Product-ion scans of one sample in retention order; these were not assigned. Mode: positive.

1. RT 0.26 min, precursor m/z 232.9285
#1 78.0115:298
#2 109.0025:321
#3 133.0997:315
#4 140.9780:271
#5 152.0915:337
#6 158.9233:508
#7 160.0342:343
#8 163.0061:293
#9 165.9873:442
#10 168.9801:332
#11 174.0283:298
#12 176.0240:298
#13 176.9361:265
#14 190.0034:332
#15 198.9415:392
#16 200.0271:680
#17 208.9821:298
#18 209.0483:326
#19 214.9152:1000
#20 215.9235:304
#21 217.0512:282
#22 232.9285:497

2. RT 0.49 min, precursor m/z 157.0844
#1 110.0918:522
#2 113.0599:1000
#3 125.0380:556
#4 128.0693:511
#5 131.9769:489
#6 134.9936:533
#7 141.0511:389
#8 155.0682:422
#9 157.0808:567

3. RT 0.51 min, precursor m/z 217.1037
#1 132.1050:121
#2 142.9840:148
#3 158.0814:108
#4 171.0143:145
#5 172.9691:145
#6 174.9878:148
#7 176.9863:131
#8 183.1174:151
#9 193.0044:104
#10 215.0177:138
#11 217.1036:1000

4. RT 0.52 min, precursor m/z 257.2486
#1 100.9897:375
#2 115.0813:552
#3 121.0842:531
#4 123.1205:479
#5 124.9668:521
#6 155.0756:458
#7 161.0200:396
#8 179.1320:427
#9 185.1184:427
#10 195.0002:427
#11 201.9249:375
#12 203.1201:427
#13 210.9834:552
#14 213.0931:375
#15 214.0354:604
#16 219.1050:594
#17 237.0385:323
#18 237.1825:469
#19 239.1445:1000
#20 240.1463:406
#21 255.1207:510
#22 257.2495:854

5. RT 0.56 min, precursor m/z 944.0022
#1 83.8687:176
#2 147.1595:176
#3 166.0922:765
#4 216.2128:147
#5 229.0665:265
#6 300.1141:677
#7 300.8282:882
#8 432.9379:882
#9 441.3047:912
#10 528.7990:912
#11 614.7834:912
#12 656.0807:1000
#13 717.9309:971
#14 745.0961:765
#15 793.8363:882
#16 849.3673:176
#17 926.8174:824

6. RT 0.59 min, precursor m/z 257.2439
#1 154.9889:413
#2 158.9608:348
#3 165.1728:543
#4 167.1430:500
#5 168.9618:489
#6 171.1522:174
#7 178.8471:120
#8 181.0871:435
#9 189.1749:359
#10 196.1273:707
#11 205.0477:522
#12 210.0939:457
#13 215.0264:598
#14 225.1318:424
#15 239.1496:1000
#16 241.1126:543
#17 242.1551:457
#18 255.1143:391

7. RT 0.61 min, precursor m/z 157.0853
#1 77.0844:308
#2 95.0460:402
#3 106.9860:327
#4 113.1002:626
#5 116.9785:374
#6 136.9569:318
#7 137.0267:336
#8 137.0943:383
#9 157.0838:1000

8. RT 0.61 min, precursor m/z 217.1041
#1 110.0605:131
#2 112.9732:108
#3 130.0952:124
#4 132.1027:106
#5 157.0821:150
#6 165.0910:106
#7 174.9957:137
#8 175.9289:106
#9 178.9270:103
#10 185.0756:59
#11 198.0748:121
#12 201.0784:116
#13 217.1050:1000

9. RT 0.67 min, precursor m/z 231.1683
#1 100.9297:485
#2 113.9696:500
#3 140.9968:250
#4 143.9590:529
#5 144.9541:397
#6 151.0354:529
#7 177.1929:529
#8 178.0948:662
#9 178.1240:1000
#10 179.1081:647
#11 183.0986:412
#12 187.1467:544
#13 190.2166:470
#14 190.9529:559
#15 191.9718:485
#16 199.1911:779
#17 207.2250:353
#18 213.0064:529
#19 227.7433:544
#20 229.1509:824
#21 229.2263:397

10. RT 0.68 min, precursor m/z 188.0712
#1 104.9843:226
#2 105.9367:263
#3 115.0514:210
#4 117.8367:285
#5 118.0031:199
#6 118.0658:231
#7 119.0717:220
#8 127.0063:247
#9 128.9492:237
#10 132.1027:226
#11 142.0242:231
#12 144.0665:231
#13 145.0159:301
#14 145.9285:269
#15 146.0583:500
#16 152.0693:231
#17 155.0583:231
#18 163.9458:328
#19 169.0938:312
#20 171.0637:296
#21 176.0503:220
#22 188.0729:1000

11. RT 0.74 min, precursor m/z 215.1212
#1 108.9920:940
#2 125.0625:880
#3 131.0002:980
#4 147.0002:920
#5 166.9938:1000
#6 172.9769:620
#7 191.0518:820
#8 199.0943:640

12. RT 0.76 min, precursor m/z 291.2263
#1 114.1035:311
#2 135.0283:111
#3 160.1374:1000
#4 161.1495:385
#5 163.0340:281
#6 201.9504:326
#7 206.0064:355
#8 216.7606:207
#9 239.1236:259
#10 248.9159:281
#11 259.1129:185
#12 273.2126:252
#13 289.1527:89

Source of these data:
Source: Homo sapiens
MS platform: maXis
Study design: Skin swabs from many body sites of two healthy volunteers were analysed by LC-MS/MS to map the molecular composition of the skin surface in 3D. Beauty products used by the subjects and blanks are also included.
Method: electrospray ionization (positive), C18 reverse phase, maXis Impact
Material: skin swab
Clinical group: healthy
Extract: ethanol-water (1:1)
Study: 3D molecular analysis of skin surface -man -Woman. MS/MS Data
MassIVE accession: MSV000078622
